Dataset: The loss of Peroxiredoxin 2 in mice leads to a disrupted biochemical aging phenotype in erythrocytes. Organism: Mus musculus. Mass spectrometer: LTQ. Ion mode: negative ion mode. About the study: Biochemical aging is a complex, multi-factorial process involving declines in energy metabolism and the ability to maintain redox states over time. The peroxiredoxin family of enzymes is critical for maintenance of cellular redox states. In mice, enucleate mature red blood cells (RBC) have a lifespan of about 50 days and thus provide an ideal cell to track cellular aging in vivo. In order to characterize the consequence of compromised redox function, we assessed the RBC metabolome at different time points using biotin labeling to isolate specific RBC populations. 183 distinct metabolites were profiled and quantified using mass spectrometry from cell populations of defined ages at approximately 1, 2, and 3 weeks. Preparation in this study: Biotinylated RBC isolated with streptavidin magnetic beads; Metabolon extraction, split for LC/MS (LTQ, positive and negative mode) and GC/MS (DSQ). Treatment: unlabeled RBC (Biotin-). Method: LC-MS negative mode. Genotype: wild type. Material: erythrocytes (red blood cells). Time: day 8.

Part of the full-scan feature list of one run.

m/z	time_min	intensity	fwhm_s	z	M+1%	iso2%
192.2	1.84	2.6e3	3	-	-	-
266.4	1.84	1.5e3	2	-	-	-
386.7	1.84	1.3e3	3	-	-	-
246.5	1.85	1.3e3	3	-	-	-
272.2	1.86	1.7e3	6	-	-	-
204.4	1.86	1.5e3	5	-	-	-
570.2	1.87	2.6e3	1	1	19	-
328.2	1.87	1.6e3	6	-	-	-
478.9	1.88	2.6e3	2	1	24	-
299.3	1.88	1.5e3	6	-	-	-
518.9	1.88	1.5e3	2	1	38	-
239.2	1.89	4.7e3	2	-	-	-
480.6	1.89	3.4e3	2	-	-	-
607.8	1.89	3.3e3	2	1	43	-
345.0	1.90	1.4e4	2	1	22	-
434.0	1.90	3.4e3	3	-	-	-
210.1	1.90	2.9e3	5	-	-	-
208.2	1.90	2.9e3	2	-	-	-
268.0	1.90	2.8e3	3	-	-	-
343.1	1.90	1.8e3	4	-	-	-
217.2	1.91	6.8e3	2	-	-	-
233.1	1.91	5.4e3	2	-	-	-
367.3	1.91	5.2e3	2	1	17	11
170.2	1.91	5.0e3	3	-	-	-
344.2	1.91	3.0e3	4	-	-	-
562.2	1.91	2.2e3	2	1	13	-
300.1	1.91	1.7e3	3	-	-	-
715.2	1.91	1.7e3	2	-	-	-
359.2	1.91	1.5e3	3	-	-	-
383.2	1.91	1.4e3	2	-	-	-
257.2	1.91	2.0e3	7	-	-	-
442.9	1.91	1.7e3	2	1	45	-
138.1	1.92	7.0e3	5	-	-	-
164.1	1.93	1.1e4	2	-	-	-
295.2	1.93	7.1e3	2	-	-	-
758.2	1.93	2.3e3	3	1	47	-
377.3	1.93	1.7e3	3	-	-	-
223.1	1.94	6.2e3	2	1	22	-
441.2	1.94	2.9e3	1	-	-	-
306.1	1.94	1.4e3	4	-	-	-
